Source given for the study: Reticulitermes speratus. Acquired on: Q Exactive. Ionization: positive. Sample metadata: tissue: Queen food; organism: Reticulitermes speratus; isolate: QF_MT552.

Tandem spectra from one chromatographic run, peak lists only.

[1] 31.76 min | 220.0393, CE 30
57.071;58
87.045;47
95.087;48
101.060;69
115.076;50
123.080;35
135.946;54
136.953;82
153.956;54
155.032;61
155.934;36
177.958;46
192.887;36
205.159;100

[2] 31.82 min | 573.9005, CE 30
64.919;77
95.032;87
134.905;88
174.096;85
195.009;86
364.704;96
497.734;100

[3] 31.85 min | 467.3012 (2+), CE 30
73.029;12
80.055;14
87.045;15
89.060;100
91.591;10
91.596;8
102.068;11
124.081;12
131.071;7
133.086;84
134.089;8
155.099;8
175.097;7
177.112;30

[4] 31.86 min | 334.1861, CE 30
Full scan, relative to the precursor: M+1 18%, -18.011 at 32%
89.061;67
95.086;56
97.065;100
99.045;42
111.045;35
113.060;43
123.080;46
133.087;41
149.023;93
195.107;37
232.924;78
250.934;65

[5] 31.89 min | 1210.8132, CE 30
203.107;9
219.175;6
259.169;100
260.172;12
415.174;3
471.236;2

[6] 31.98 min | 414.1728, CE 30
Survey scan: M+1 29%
50.990;9
210.972;14
226.967;30
251.003;55
269.014;100
287.025;17
291.738;14
311.060;17

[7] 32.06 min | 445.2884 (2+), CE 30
71.086;10
73.029;11
80.055;15
89.060;100
91.593;27
102.068;10
124.081;16
131.071;10
133.086;84
155.099;12
177.112;29
203.128;69
204.131;17
359.027;12

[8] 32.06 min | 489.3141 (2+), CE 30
73.029;7
80.055;8
87.045;18
89.060;100
91.590;11
91.596;9
97.065;8
102.068;12
113.061;8
133.086;77
177.113;33
221.139;9
604.715;8
637.702;7

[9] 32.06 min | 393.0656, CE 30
57.071;14
58.074;4
71.086;18
72.090;5
149.024;100
150.027;55
151.029;6
167.034;8
168.038;4
208.883;4
248.915;7
266.925;8
276.875;4
308.900;8

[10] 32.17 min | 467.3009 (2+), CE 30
73.029;11
80.055;13
87.045;11
89.061;100
91.594;16
102.068;13
124.081;7
133.086;77
134.089;5
155.100;9
177.112;25
221.138;8
304.471;5
406.483;5

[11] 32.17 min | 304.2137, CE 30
69.071;26
71.050;2
111.117;100
112.121;8
199.170;7

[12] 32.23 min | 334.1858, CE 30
65.037;27
89.060;50
95.087;35
97.065;71
101.060;78
109.065;30
111.117;31
113.061;40
149.024;56
232.925;100
250.936;75

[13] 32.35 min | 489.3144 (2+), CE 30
73.029;7
80.055;9
87.045;11
89.061;100
90.063;7
91.590;13
91.596;17
102.068;20
124.081;7
130.001;7
133.086;71
155.099;12
177.113;27
221.139;9

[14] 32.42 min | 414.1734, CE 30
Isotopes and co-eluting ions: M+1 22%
55.954;16
63.070;14
77.064;16
137.905;17
226.967;25
242.991;16
251.004;48
266.846;21
269.014;100
311.061;18

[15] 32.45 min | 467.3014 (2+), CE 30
73.029;14
80.055;11
87.045;13
89.061;100
91.594;20
102.068;13
124.081;9
133.086;72
155.099;6
177.112;23
385.798;8
422.803;8
426.801;6
923.079;6

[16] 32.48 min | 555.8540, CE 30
56.233;20
61.398;19
70.978;24
89.259;22
91.591;100
103.373;21
112.563;23
116.563;23
126.518;21
129.023;26
146.584;22
202.356;24
243.742;28
519.639;25

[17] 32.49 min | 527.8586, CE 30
71.086;57
81.071;52
95.086;65
97.102;44
170.935;47
221.865;42
257.212;66
285.242;100
311.257;55
344.977;39
452.195;43
484.253;38

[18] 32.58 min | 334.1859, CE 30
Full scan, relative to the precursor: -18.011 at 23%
57.035;31
74.951;31
93.917;33
97.066;100
101.060;66
104.127;33
104.898;32
111.081;61
113.060;33
134.950;43
149.024;85
232.924;52
250.935;96
274.972;51

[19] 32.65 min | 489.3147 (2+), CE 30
73.029;6
80.055;11
87.045;10
89.061;100
91.589;7
91.595;13
102.068;14
107.072;6
124.081;9
131.070;6
133.086;69
177.113;31
199.124;7
221.138;8

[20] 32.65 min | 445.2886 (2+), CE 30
71.086;7
73.029;8
80.055;7
87.045;11
89.061;100
91.590;10
91.595;11
102.068;8
124.081;17
133.086;72
155.100;8
177.113;28
203.128;46
359.027;9

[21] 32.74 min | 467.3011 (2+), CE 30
80.055;11
87.045;13
89.061;100
91.590;10
91.596;8
102.068;13
124.081;9
133.086;71
146.094;5
155.099;9
177.112;22
199.125;5
283.174;5
373.364;5

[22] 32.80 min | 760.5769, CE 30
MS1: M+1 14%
86.097;6
91.058;2
125.000;2
184.074;100
185.077;20
186.078;6
300.064;2

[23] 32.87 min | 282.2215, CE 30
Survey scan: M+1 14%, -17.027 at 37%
83.087;5
95.086;7
109.847;4
149.096;5
150.027;6
153.956;7
166.007;5
223.063;6
225.043;5
251.893;5
282.222;100

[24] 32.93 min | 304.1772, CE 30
69.071;25
71.050;2
111.117;100
112.121;8
199.170;7

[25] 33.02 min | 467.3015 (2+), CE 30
73.029;11
80.055;11
87.045;7
89.061;100
91.590;10
91.596;17
102.068;10
115.076;6
124.081;6
133.086;73
177.113;25
221.140;8
322.999;6
558.518;6

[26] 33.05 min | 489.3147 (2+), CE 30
73.029;9
80.055;12
87.045;16
89.061;100
91.591;10
102.068;19
102.167;5
124.081;8
132.219;5
133.086;78
177.112;30
188.408;5
221.138;7
267.416;6

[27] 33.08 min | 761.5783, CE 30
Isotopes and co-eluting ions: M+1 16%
60.082;3
86.097;8
91.058;4
125.000;4
184.074;100
185.077;21
186.079;16
278.292;2
296.770;3
333.720;3
383.976;3
512.141;3

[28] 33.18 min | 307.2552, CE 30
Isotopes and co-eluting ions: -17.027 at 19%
57.071;3
69.071;35
70.074;20
71.050;5
71.077;5
73.066;2
101.060;2
111.117;100
112.121;72
113.124;28
114.128;2
199.169;3
200.173;3
201.176;5

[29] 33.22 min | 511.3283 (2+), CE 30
80.055;12
89.061;100
90.063;8
91.589;12
91.595;31
99.044;8
133.086;59
155.099;13
177.112;31
221.140;15
244.259;10
556.934;11

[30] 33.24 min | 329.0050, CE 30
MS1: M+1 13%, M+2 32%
98.985;100
116.995;3
159.043;4
174.992;10
176.989;3
184.969;7
